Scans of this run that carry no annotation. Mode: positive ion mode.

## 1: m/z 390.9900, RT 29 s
113.9645 [55]
131.9727 [97]
141.9990 [27]
161.9690 [84]
168.9789 [20]
169.9900 [93]
170.9937 [17]
177.9629 [44]
183.0229 [31]
195.0185 [18]
201.9522 [38]
215.9812 [26]
217.9912 [100]
221.0365 [47]
222.0383 [25]
255.0003 [17]
261.9832 [19]
277.0098 [17]
280.0815 [18]
283.0419 [18]
326.0819 [44]
372.0776 [21]

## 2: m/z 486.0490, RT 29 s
113.9634 [23]
131.9754 [6]
155.0042 [18]
157.0027 [12]
161.9676 [67]
162.9659 [6]
163.9650 [7]
169.9910 [70]
170.9957 [8]
208.0577 [8]
216.9782 [6]
217.9939 [100]
218.9922 [18]
219.9828 [22]
219.9943 [55]
221.9897 [25]
236.9829 [8]
261.9852 [8]
263.9791 [21]
277.9822 [12]
278.9861 [13]
323.0467 [6]

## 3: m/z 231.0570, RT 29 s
98.9782 [5]
109.0316 [5]
111.0455 [6]
112.0293 [5]
139.0250 [6]
146.9769 [7]
150.0784 [17]
151.0160 [6]
166.0476 [100]
167.0493 [13]
167.9760 [7]
168.0598 [10]
170.9734 [5]
188.9875 [13]
190.0450 [5]
191.0251 [6]
192.9808 [12]
200.0212 [6]
212.0414 [9]
212.9952 [6]
214.0688 [21]
214.0804 [11]

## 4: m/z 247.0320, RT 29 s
78.9993 [30]
138.9837 [24]
142.0439 [26]
166.9783 [100]
168.0637 [37]
184.9882 [54]
201.1277 [40]
202.0204 [33]
205.0018 [48]
205.9794 [47]
206.0451 [63]
207.9653 [34]
207.9796 [51]
208.0018 [74]
208.0172 [34]
208.9995 [29]
209.0364 [32]
210.9854 [30]
229.0919 [94]
230.0640 [54]
232.0208 [29]
232.0717 [25]

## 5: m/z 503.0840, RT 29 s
162.0596 [19]
169.9895 [48]
217.9937 [78]
237.9646 [66]
238.9792 [36]
261.0064 [19]
272.9726 [29]
277.9807 [100]
278.9775 [64]
279.9797 [22]
280.9943 [20]
291.9985 [26]
299.1445 [18]
350.9533 [27]
353.9768 [28]
418.0655 [60]
433.0612 [18]
443.0583 [21]
457.0426 [19]
459.0555 [23]
471.0710 [20]
489.0710 [52]

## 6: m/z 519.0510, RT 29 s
195.0039 [28]
221.0372 [38]
225.9618 [31]
226.9726 [88]
232.9779 [28]
238.9815 [57]
240.9840 [41]
247.0114 [42]
263.0015 [33]
277.9744 [43]
279.9663 [35]
299.0003 [79]
307.0318 [35]
315.9438 [42]
317.0011 [33]
346.0258 [54]
391.0370 [36]
417.0369 [43]
428.9243 [41]
462.0677 [33]
474.0661 [41]
489.0651 [100]

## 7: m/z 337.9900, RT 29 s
141.9947 [25]
157.9944 [11]
182.9747 [24]
188.9869 [22]
210.9710 [16]
212.9823 [11]
216.9830 [44]
217.9834 [9]
221.9796 [10]
228.9804 [9]
234.9987 [23]
236.0133 [10]
252.0305 [55]
258.9518 [8]
274.9864 [40]
280.0286 [21]
296.0465 [14]
297.0174 [8]
297.0312 [16]
298.0363 [100]
299.0184 [10]
299.0408 [15]

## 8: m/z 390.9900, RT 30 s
112.9556 [29]
113.9615 [20]
131.9740 [62]
141.9930 [25]
149.9983 [21]
157.9917 [36]
161.9650 [55]
168.9601 [26]
169.9903 [100]
201.9571 [24]
217.9929 [80]
221.0374 [95]
265.0334 [30]
321.0132 [21]
326.0763 [63]
329.0339 [22]
344.0695 [21]
347.0304 [22]
349.0189 [20]
349.0408 [22]
372.0688 [42]
374.0567 [26]

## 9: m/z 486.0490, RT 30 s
113.9621 [17]
157.0046 [21]
161.9648 [36]
162.0536 [12]
163.9638 [10]
169.9903 [28]
187.9981 [9]
216.9818 [9]
217.9928 [100]
219.9834 [15]
219.9952 [47]
222.9936 [9]
235.9618 [16]
261.9796 [9]
263.9852 [14]
276.9563 [9]
277.9723 [43]
323.0398 [20]
365.0167 [9]
380.0044 [8]
382.0224 [9]
443.0291 [8]

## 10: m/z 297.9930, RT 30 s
166.9771 [14]
168.9948 [11]
184.9918 [6]
188.9883 [9]
192.9774 [4]
194.9770 [20]
196.9948 [3]
211.9846 [7]
212.9846 [70]
213.9891 [5]
215.0004 [38]
216.9834 [5]
230.9941 [15]
240.9796 [11]
252.0336 [4]
256.0078 [6]
256.9931 [8]
258.0146 [6]
258.9908 [100]
259.9911 [12]
261.0017 [3]
281.0566 [4]

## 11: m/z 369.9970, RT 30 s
166.9796 [51]
194.9707 [40]
195.9794 [53]
212.9850 [100]
230.9958 [31]
261.0185 [38]
266.9919 [51]
268.0020 [27]
285.0078 [29]
289.0172 [97]
291.0250 [26]
307.0318 [41]
313.0047 [69]
317.0125 [51]
324.0301 [92]
325.0420 [69]
329.0286 [29]
335.0254 [39]
352.0249 [39]
353.0343 [32]
355.0598 [31]
355.0737 [98]

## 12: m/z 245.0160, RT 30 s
86.0537 [14]
98.9773 [14]
126.0544 [16]
140.9866 [19]
140.9987 [27]
145.0335 [20]
146.9770 [14]
163.0546 [15]
164.9857 [29]
166.9801 [100]
168.0709 [19]
183.9944 [14]
184.9860 [15]
194.2151 [21]
202.9839 [15]
202.9971 [25]
204.9955 [17]
205.9852 [35]
207.0011 [27]
208.0043 [46]
229.0913 [60]
230.0638 [53]

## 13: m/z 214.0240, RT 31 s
76.0082 [14]
108.0637 [93]
115.0142 [22]
116.1123 [14]
123.0445 [50]
127.9760 [24]
129.9939 [36]
130.0492 [19]
132.9020 [14]
137.0731 [14]
141.1154 [16]
150.0632 [38]
150.0761 [100]
170.0779 [14]
172.0219 [16]
172.0611 [89]
173.9905 [36]
174.0445 [15]
174.9894 [25]
197.0402 [26]
197.0945 [19]
209.0354 [22]

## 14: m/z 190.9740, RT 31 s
116.0162 [4]
117.0217 [5]
118.0167 [3]
138.0686 [6]
145.0170 [100]
146.0172 [4]
147.0147 [40]
148.0210 [3]
148.0597 [4]

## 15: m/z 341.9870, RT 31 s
141.9943 [18]
157.9911 [7]
182.9744 [17]
184.0051 [4]
193.9646 [5]
195.9802 [5]
210.9689 [8]
211.9769 [6]
212.9909 [5]
228.9820 [10]
251.0300 [4]
252.0302 [34]
253.0345 [6]
262.0158 [4]
272.0006 [4]
279.0237 [8]
280.0249 [20]
295.0701 [7]
297.0295 [13]
298.0367 [100]
299.0385 [13]
301.0733 [7]

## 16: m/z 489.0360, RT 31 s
81.0293 [50]
184.9637 [100]
204.9586 [48]
213.0032 [50]
214.0737 [97]
262.0832 [54]
277.9752 [82]
278.9758 [73]
281.9772 [52]
298.9918 [46]
313.0002 [93]
318.9283 [51]
342.0213 [60]
356.0180 [55]
391.0241 [55]
402.0015 [50]
413.8124 [45]
441.9537 [51]
443.9311 [44]
460.0540 [74]
473.0442 [53]
473.0727 [52]

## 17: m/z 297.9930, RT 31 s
123.0468 [5]
141.9945 [3]
166.9804 [20]
168.9952 [11]
182.9700 [3]
184.9937 [5]
194.9723 [9]
210.9958 [3]
211.9781 [8]
212.9852 [73]
213.9847 [5]
215.0006 [29]
230.9953 [15]
240.9805 [13]
252.0392 [3]
254.0087 [3]
256.0125 [6]
256.9945 [8]
257.9904 [10]
258.9906 [100]
259.9927 [9]
281.0504 [5]

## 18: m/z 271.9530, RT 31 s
83.0122 [14]
139.0562 [14]
141.9957 [26]
165.9731 [14]
168.0628 [18]
177.9689 [14]
185.9841 [24]
191.0359 [100]
191.9691 [23]
192.9721 [17]
193.9688 [19]
213.0905 [36]
214.9666 [13]
229.9811 [20]
230.0172 [16]
230.0487 [22]
230.0723 [15]
232.0070 [18]
232.9956 [14]
233.9863 [29]
234.9913 [40]
255.1006 [34]

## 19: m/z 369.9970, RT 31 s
166.9782 [27]
194.9759 [35]
195.9818 [21]
212.9856 [81]
230.9940 [31]
263.0334 [21]
266.9989 [48]
278.0248 [40]
279.0312 [45]
289.0173 [75]
294.9944 [30]
307.0259 [88]
308.0356 [20]
313.0017 [78]
317.0091 [46]
324.0307 [100]
325.0346 [48]
331.0100 [25]
335.0239 [40]
352.0207 [35]
353.0237 [50]
355.0699 [55]

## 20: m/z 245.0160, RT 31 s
124.0370 [54]
132.9602 [37]
140.9878 [39]
141.0368 [35]
161.9651 [35]
164.0860 [39]
166.9803 [100]
168.0647 [56]
183.0208 [37]
184.0602 [47]
184.9607 [62]
186.0613 [31]
202.9784 [35]
203.9856 [35]
204.0044 [54]
204.9915 [29]
205.9941 [41]
207.9975 [66]
208.0088 [53]
227.0436 [31]
229.0894 [53]
230.0644 [57]

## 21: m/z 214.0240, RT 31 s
84.0457 [24]
114.9462 [34]
127.9793 [22]
128.0286 [33]
129.9948 [100]
130.0559 [35]
130.9776 [39]
131.9527 [25]
131.9753 [28]
132.0359 [43]
150.0760 [49]
155.9751 [57]
172.0185 [36]
172.0459 [22]
172.0626 [48]
173.9823 [28]
174.0427 [22]
196.0282 [27]
197.0079 [29]
197.0388 [56]
199.0284 [37]
200.0039 [28]

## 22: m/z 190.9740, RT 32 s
81.0463 [3]
116.0133 [3]
117.0221 [3]
138.0662 [7]
145.0172 [100]
146.0191 [7]
146.9712 [2]
147.0134 [41]
148.0133 [2]
148.0640 [3]
174.0547 [2]
176.0585 [5]

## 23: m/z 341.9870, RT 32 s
141.9960 [15]
157.9884 [6]
182.9745 [15]
210.9682 [6]
211.9757 [5]
228.9800 [16]
249.0690 [6]
251.0264 [5]
252.0310 [33]
253.0348 [7]
254.0331 [4]
258.9857 [4]
271.9964 [3]
279.0208 [9]
280.0237 [15]
280.0356 [5]
281.0278 [3]
295.0747 [7]
297.0329 [11]
298.0361 [100]
299.0393 [15]
300.0420 [6]

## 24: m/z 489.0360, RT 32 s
162.0544 [100]
171.9986 [68]
182.9876 [64]
225.0002 [60]
238.9755 [72]
239.9574 [54]
243.9941 [98]
252.9845 [77]
279.9738 [76]
321.0467 [74]
325.0250 [72]
325.0401 [52]
350.0352 [77]
360.0263 [75]
370.0055 [57]
370.0305 [51]
371.0363 [50]
386.0702 [51]
387.0413 [61]
460.0396 [53]
469.9980 [54]
473.0976 [54]

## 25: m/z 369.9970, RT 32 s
166.9793 [23]
182.9724 [23]
194.9713 [33]
211.9745 [32]
212.9845 [89]
229.9898 [23]
230.9970 [31]
266.9980 [29]
278.0229 [37]
279.0274 [32]
289.0138 [65]
290.0186 [24]
306.0235 [46]
307.0263 [74]
313.0024 [63]
317.0082 [78]
324.0274 [100]
325.0341 [52]
335.0248 [30]
352.0212 [60]
353.0315 [70]
355.0732 [39]

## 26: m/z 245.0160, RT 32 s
114.9541 [43]
123.0449 [31]
126.0261 [53]
131.0082 [25]
141.9963 [38]
145.0290 [31]
154.9841 [34]
163.9715 [31]
164.9613 [36]
164.9790 [44]
166.9760 [100]
166.9880 [64]
168.0566 [76]
184.9960 [40]
186.9764 [28]
202.9911 [36]
205.9822 [30]
208.0097 [74]
227.0691 [28]
229.0282 [39]
230.0596 [50]
230.0780 [53]

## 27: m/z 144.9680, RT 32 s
81.0463 [45]
82.0513 [24]
109.0477 [7]
116.0134 [100]
116.0484 [31]
117.0208 [94]
118.0103 [47]
119.0212 [9]
119.0349 [9]
119.0824 [6]
126.0661 [7]
130.0179 [6]

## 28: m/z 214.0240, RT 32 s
72.9373 [36]
74.0621 [34]
84.0447 [41]
87.9714 [25]
108.9612 [28]
113.9540 [30]
128.0020 [78]
128.0318 [42]
129.9942 [100]
130.0486 [73]
136.0527 [48]
150.0743 [70]
155.0048 [33]
157.9902 [28]
169.0672 [36]
170.0798 [69]
172.9811 [33]
173.9797 [45]
174.0093 [29]
174.0513 [26]
174.0597 [43]
197.0440 [46]

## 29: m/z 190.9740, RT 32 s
81.0451 [2]
116.0147 [4]
117.0238 [4]
138.0669 [8]
145.0169 [100]
146.0189 [7]
147.0136 [32]
148.0177 [4]
148.0635 [4]
176.0624 [3]

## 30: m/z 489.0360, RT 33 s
162.0530 [43]
188.0320 [38]
197.9771 [31]
234.9917 [36]
237.9654 [36]
250.9933 [46]
270.9850 [41]
277.9644 [40]
278.9723 [30]
279.9679 [43]
297.0300 [83]
298.9901 [41]
304.9435 [32]
312.9911 [100]
321.0116 [31]
351.0030 [32]
353.9862 [31]
357.0197 [33]
374.9820 [36]
387.8352 [30]
396.0365 [32]
413.8114 [49]

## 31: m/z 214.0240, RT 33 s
90.0436 [24]
96.9646 [18]
111.9847 [14]
127.9811 [38]
129.9943 [100]
130.0511 [46]
131.9746 [13]
145.9929 [23]
150.0713 [34]
154.0797 [13]
155.0875 [24]
155.9513 [13]
155.9958 [24]
167.0562 [15]
172.0145 [16]
172.9800 [41]
173.9840 [26]
175.0583 [39]
195.0786 [14]
197.0392 [25]
198.9470 [27]
199.0439 [19]

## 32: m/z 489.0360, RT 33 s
111.0435 [46]
123.0472 [52]
150.9802 [55]
188.0389 [48]
225.9982 [76]
226.9788 [76]
233.0004 [42]
253.0791 [42]
277.9801 [100]
278.9801 [97]
285.9935 [74]
289.0142 [41]
296.0012 [44]
314.0121 [41]
353.0338 [93]
370.0446 [61]
381.9824 [48]
384.0121 [53]
401.0274 [44]
416.0616 [49]
418.9634 [49]
461.0533 [45]

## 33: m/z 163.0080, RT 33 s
89.0386 [3]
106.0654 [3]
108.0452 [2]
116.0506 [13]
117.0551 [2]
134.0607 [13]
135.0662 [5]
144.0448 [100]
145.0482 [14]

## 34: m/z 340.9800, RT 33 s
70.0638 [4]
141.9957 [12]
157.9881 [6]
182.9740 [13]
184.0047 [3]
210.9673 [8]
211.9755 [5]
228.9790 [14]
249.0682 [5]
250.0183 [4]
251.0268 [4]
252.0307 [32]
253.0332 [6]
279.0219 [8]
280.0259 [21]
295.0788 [11]
296.0375 [5]
297.0325 [14]
298.0378 [100]
299.0388 [15]
300.0394 [5]
301.0775 [3]

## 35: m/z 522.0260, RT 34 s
162.0543 [16]
184.9659 [16]
186.9691 [23]
226.9764 [61]
235.9635 [59]
237.9691 [21]
238.9752 [100]
239.9811 [36]
240.9889 [33]
250.9783 [67]
251.9774 [17]
262.9753 [16]
277.9727 [70]
278.9762 [24]
298.9941 [100]
299.0087 [33]
300.0089 [26]
300.9946 [23]
317.0055 [15]
327.9997 [17]
329.9837 [37]
462.0285 [16]

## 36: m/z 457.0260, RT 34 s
183.9762 [31]
211.9760 [38]
229.9878 [93]
233.9792 [21]
237.9928 [74]
238.9742 [49]
250.9743 [18]
254.9908 [28]
279.0074 [30]
280.9753 [25]
283.9991 [77]
284.9905 [24]
285.0052 [89]
286.0135 [30]
288.9893 [53]
297.0132 [33]
305.9967 [33]
306.9969 [100]
307.0162 [34]
324.0091 [31]
325.0161 [31]
398.0453 [20]

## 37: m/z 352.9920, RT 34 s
140.9881 [13]
162.0535 [16]
181.0300 [16]
194.9725 [20]
197.0129 [11]
199.9993 [12]
239.0277 [11]
256.9797 [9]
261.0167 [10]
263.0407 [10]
266.0131 [25]
267.0145 [24]
268.0243 [15]
279.0345 [13]
284.0249 [11]
289.0202 [21]
290.0227 [15]
295.0149 [18]
307.0260 [28]
313.0252 [100]
314.0341 [10]
317.0121 [27]

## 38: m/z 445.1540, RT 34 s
199.0118 [47]
200.0052 [48]
211.0193 [61]
240.9400 [43]
258.9489 [44]
268.9313 [99]
275.9961 [42]
277.9820 [52]
285.1000 [49]
286.1071 [81]
286.9419 [93]
306.9518 [45]
328.0963 [43]
345.1368 [48]
349.0302 [73]
363.0269 [50]
387.0167 [100]
390.9746 [55]
401.0264 [77]
405.9011 [52]
408.9850 [46]
424.7531 [42]

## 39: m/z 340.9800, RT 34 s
139.9780 [4]
140.9884 [5]
141.9968 [12]
157.9886 [6]
182.9737 [13]
210.9705 [9]
228.9799 [12]
249.0674 [4]
250.0320 [5]
251.0225 [4]
252.0315 [38]
253.0288 [4]
262.0139 [3]
279.0189 [11]
280.0262 [18]
295.0748 [13]
296.0408 [5]
297.0320 [17]
298.0376 [100]
299.0363 [9]
299.0484 [5]
300.0450 [6]

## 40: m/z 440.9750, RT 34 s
123.0454 [7]
233.9875 [14]
235.9565 [7]
235.9768 [6]
240.0182 [7]
264.9309 [8]
268.0031 [13]
277.9739 [100]
278.9802 [16]
285.0977 [8]
313.0282 [9]
324.9984 [6]
351.0034 [11]
352.9898 [44]
369.8080 [6]
376.9934 [7]
379.0045 [6]
379.9945 [7]
380.9790 [21]
382.9852 [6]
387.9742 [8]
423.0068 [13]

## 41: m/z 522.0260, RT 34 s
184.9634 [20]
186.9702 [13]
225.9659 [14]
226.9771 [100]
232.9755 [11]
235.9633 [36]
237.9611 [15]
238.9756 [99]
239.9675 [12]
239.9846 [12]
240.9901 [20]
250.9609 [16]
250.9753 [38]
277.9732 [88]
298.9998 [100]
300.0109 [12]
300.9996 [13]
329.9797 [38]
330.9771 [12]
349.9956 [30]
359.0137 [15]
462.0203 [16]

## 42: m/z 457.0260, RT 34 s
183.9811 [41]
211.9749 [23]
212.9855 [19]
229.9883 [65]
230.9890 [26]
237.9946 [49]
238.9780 [24]
251.9805 [15]
254.9934 [16]
271.9953 [33]
279.0020 [32]
279.0131 [17]
283.9988 [95]
285.0059 [100]
288.9910 [20]
297.0088 [24]
298.9985 [16]
305.9958 [29]
307.0031 [90]
308.0081 [22]
324.0037 [27]
325.0123 [34]

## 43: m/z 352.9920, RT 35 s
162.0570 [92]
166.9785 [34]
181.0254 [48]
190.0340 [41]
194.9747 [81]
195.9764 [29]
212.9850 [46]
239.0224 [28]
261.0292 [29]
263.0361 [27]
266.9995 [42]
268.0196 [44]
289.0146 [99]
292.0022 [31]
306.0325 [35]
307.0158 [26]
307.0266 [70]
308.0301 [29]
311.0263 [34]
313.0242 [100]
317.0071 [29]
335.0312 [34]

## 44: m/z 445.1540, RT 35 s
67.0525 [36]
162.0582 [38]
227.9986 [30]
258.9578 [46]
259.9590 [38]
268.9341 [100]
298.0137 [31]
305.9415 [28]
307.9450 [45]
327.9751 [50]
334.0522 [30]
341.0111 [56]
342.0121 [40]
343.0133 [40]
344.0246 [30]
361.9937 [30]
390.9751 [48]
392.9700 [42]
396.9661 [32]
408.0194 [34]
408.9871 [59]
429.0736 [34]

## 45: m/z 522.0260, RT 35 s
184.9660 [42]
186.9692 [18]
226.9772 [84]
233.9866 [14]
235.9611 [55]
237.9689 [19]
238.9759 [91]
239.9791 [30]
240.9908 [31]
250.9749 [65]
262.9743 [17]
277.9749 [80]
278.9727 [15]
287.9934 [12]
298.9960 [100]
299.9993 [13]
300.9937 [33]
327.9905 [16]
328.0114 [14]
329.9845 [68]
330.9819 [13]
349.9915 [23]

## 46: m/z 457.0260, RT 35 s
183.9843 [35]
211.9706 [19]
211.9816 [20]
212.9868 [20]
229.9862 [80]
230.9891 [18]
236.9825 [20]
237.9937 [33]
238.9992 [32]
254.9948 [28]
279.0050 [33]
281.9659 [18]
283.9988 [91]
285.0048 [81]
286.0123 [19]
288.9834 [20]
289.9879 [20]
297.0020 [21]
305.9915 [20]
307.0018 [100]
308.0041 [19]
324.0027 [20]

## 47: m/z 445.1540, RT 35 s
123.0438 [44]
188.9935 [45]
201.9532 [73]
211.0176 [87]
234.9764 [41]
241.0271 [55]
258.9471 [46]
260.9561 [47]
266.9285 [66]
268.9338 [100]
286.9365 [85]
286.9524 [40]
305.9431 [57]
341.0020 [49]
341.0219 [49]
341.9947 [42]
343.0164 [68]
364.9879 [54]
371.9675 [40]
384.0263 [39]
390.9644 [61]
408.9789 [79]

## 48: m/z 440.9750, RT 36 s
189.9607 [6]
233.9836 [19]
235.9633 [10]
255.0356 [4]
262.0097 [5]
265.9349 [4]
268.0181 [5]
277.9752 [100]
278.9796 [15]
284.9373 [4]
285.1008 [5]
295.0171 [4]
309.0033 [5]
332.8937 [4]
352.9865 [36]
353.0052 [8]
365.0152 [4]
379.0105 [11]
380.9738 [11]
380.9938 [7]
381.9829 [7]
398.9967 [8]

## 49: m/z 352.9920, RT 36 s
162.0500 [27]
162.0593 [26]
180.0897 [48]
181.0300 [63]
190.0331 [63]
194.9693 [66]
194.9791 [28]
200.0017 [34]
222.0998 [57]
252.0364 [22]
262.0069 [70]
266.9983 [28]
268.0113 [52]
283.0176 [25]
288.0201 [33]
289.0159 [100]
291.0273 [35]
307.0194 [72]
313.0234 [34]
317.0050 [45]
317.0216 [31]
318.0095 [23]

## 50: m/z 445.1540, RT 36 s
123.0452 [32]
162.0541 [42]
182.9875 [38]
219.9465 [46]
240.9420 [38]
258.9486 [53]
260.9517 [60]
268.9290 [63]
275.0173 [34]
286.9501 [48]
304.9967 [41]
305.9471 [45]
315.0111 [51]
341.0072 [43]
341.0258 [46]
343.0085 [37]
345.1301 [31]
349.9168 [32]
385.0402 [30]
387.0125 [37]
390.9809 [63]
408.9862 [100]

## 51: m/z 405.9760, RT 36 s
139.0314 [6]
139.9807 [9]
155.0325 [5]
197.0319 [5]
200.0013 [9]
201.0342 [9]
219.0174 [5]
225.0315 [6]
243.0413 [8]
275.0119 [75]
275.9858 [5]
276.0179 [10]
284.9965 [10]
298.0686 [14]
301.0266 [27]
303.0077 [100]
304.0078 [17]
321.0049 [11]
321.0212 [10]
344.0713 [37]
345.0734 [5]
347.0017 [5]

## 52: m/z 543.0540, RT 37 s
174.9703 [16]
226.9706 [12]
230.9959 [18]
232.9855 [10]
235.9620 [23]
237.9636 [54]
238.9700 [35]
239.9631 [18]
260.9999 [10]
277.9750 [100]
278.9712 [11]
278.9830 [39]
279.9731 [19]
279.9895 [9]
281.9701 [16]
303.0047 [16]
303.0181 [18]
305.0168 [11]
352.9843 [11]
423.0050 [9]
441.0043 [9]
443.0078 [10]

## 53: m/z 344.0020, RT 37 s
124.9917 [3]
141.9959 [13]
157.9890 [4]
182.9746 [13]
183.9784 [3]
193.9648 [4]
210.9693 [6]
211.9771 [9]
212.9822 [4]
228.9780 [12]
252.0307 [26]
253.0317 [6]
254.0401 [3]
271.9981 [7]
272.9955 [3]
279.0173 [8]
280.0262 [13]
297.0411 [3]
298.0369 [100]
299.0392 [21]
300.0361 [8]
301.0377 [3]

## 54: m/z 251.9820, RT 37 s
136.0641 [49]
138.9789 [11]
164.9601 [20]
166.9512 [21]
166.9789 [82]
167.9814 [12]
168.9680 [15]
168.9960 [100]
184.9659 [25]
192.0782 [9]
192.9753 [9]
194.9693 [10]
194.9779 [11]
209.9883 [10]
210.9622 [14]
210.9934 [10]
212.0030 [16]
212.9637 [17]
212.9845 [50]
215.1084 [15]
233.9963 [10]
236.0527 [15]

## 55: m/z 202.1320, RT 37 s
102.0918 [86]
103.0945 [4]
123.1154 [9]
134.0690 [7]
136.0105 [9]
144.0425 [19]
145.0425 [4]
146.1206 [11]
147.0536 [5]
156.1039 [5]
158.9573 [5]
160.0386 [6]
160.9563 [6]
162.0019 [5]
162.0559 [100]
163.0618 [6]
164.0320 [10]
164.0589 [13]
165.0246 [6]
165.0731 [50]
173.0901 [9]
188.0364 [40]

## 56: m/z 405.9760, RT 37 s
139.9812 [5]
155.0260 [5]
157.9906 [5]
197.0383 [5]
200.0014 [7]
243.0458 [8]
273.0234 [5]
275.0102 [63]
276.0127 [10]
284.9932 [5]
298.0705 [8]
301.0277 [18]
302.0174 [4]
303.0062 [100]
304.0004 [6]
304.0176 [10]
321.0184 [9]
322.0236 [6]
344.0676 [23]
345.0770 [5]
346.9967 [5]
368.0338 [7]

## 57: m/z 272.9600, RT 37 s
141.9930 [23]
164.9602 [15]
166.9788 [31]
184.9907 [15]
188.9916 [14]
191.0323 [43]
191.9711 [35]
192.9804 [23]
193.9662 [50]
194.9730 [97]
200.9893 [19]
208.0044 [18]
209.9822 [31]
211.9766 [29]
213.0943 [16]
227.0047 [18]
234.0094 [16]
234.9921 [100]
235.9695 [21]
236.0009 [34]
255.1021 [47]
259.0004 [29]

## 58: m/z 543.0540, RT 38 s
174.9683 [9]
188.9858 [7]
200.9891 [11]
230.9981 [7]
233.9837 [8]
237.9641 [37]
239.9573 [7]
242.9970 [9]
261.0037 [13]
276.9986 [6]
277.9756 [100]
278.9771 [22]
278.9918 [7]
279.9762 [26]
298.9874 [6]
299.0133 [6]
303.0157 [19]
321.0365 [6]
351.0022 [7]
380.9906 [7]
397.0148 [6]
441.0035 [12]

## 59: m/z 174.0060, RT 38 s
130.0651 [40]
131.0713 [15]
132.0466 [26]
136.0412 [15]
146.0604 [100]
147.0651 [14]
150.0561 [25]
160.0399 [20]

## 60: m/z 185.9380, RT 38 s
97.9720 [9]
100.9660 [18]
102.9591 [33]
106.0681 [9]
115.9567 [31]
116.0308 [9]
116.0447 [19]
122.0311 [15]
123.9722 [11]
132.0464 [39]
132.0765 [9]
135.0310 [14]
136.0287 [8]
139.0557 [11]
142.0823 [15]
144.0445 [100]
145.0362 [33]
145.9907 [15]
147.0414 [13]
156.9210 [10]
158.1048 [11]
172.0736 [12]

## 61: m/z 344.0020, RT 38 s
141.9943 [15]
157.9897 [3]
182.9766 [9]
193.9623 [5]
210.9621 [5]
211.9757 [14]
212.9829 [6]
228.9799 [15]
252.0325 [29]
253.0306 [5]
256.0021 [6]
271.9947 [7]
273.0055 [7]
275.0093 [4]
279.0190 [6]
280.0256 [16]
282.0342 [7]
297.0337 [7]
298.0375 [100]
299.0367 [15]
299.0506 [5]
300.0470 [5]

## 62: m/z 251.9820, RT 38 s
98.9530 [14]
119.0435 [22]
122.0400 [16]
136.0618 [35]
136.0739 [14]
138.9834 [19]
141.9958 [15]
153.0717 [14]
162.0372 [16]
166.9775 [96]
168.9917 [100]
172.0407 [19]
194.9745 [46]
209.0400 [13]
209.0950 [17]
210.9664 [20]
211.0153 [32]
211.9616 [14]
211.9792 [18]
211.9945 [16]
212.9854 [100]
234.0008 [17]

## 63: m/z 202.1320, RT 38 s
79.0310 [6]
85.0684 [8]
102.0944 [18]
103.0951 [5]
132.0445 [6]
134.0624 [11]
140.0695 [6]
144.0432 [20]
145.0445 [10]
147.0690 [5]
159.0378 [5]
160.0380 [7]
160.9535 [7]
162.0563 [100]
163.0560 [7]
163.0664 [6]
164.0381 [10]
164.0822 [5]
165.0742 [51]
185.9851 [5]
188.0211 [5]
188.0369 [27]

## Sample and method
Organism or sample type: Lecanicillium psalliotae
Instrument: Xevo TQ MS
Sample: strain: H35; medium: brown rice
Dataset: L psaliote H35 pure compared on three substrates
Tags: Hyperparasite fungi
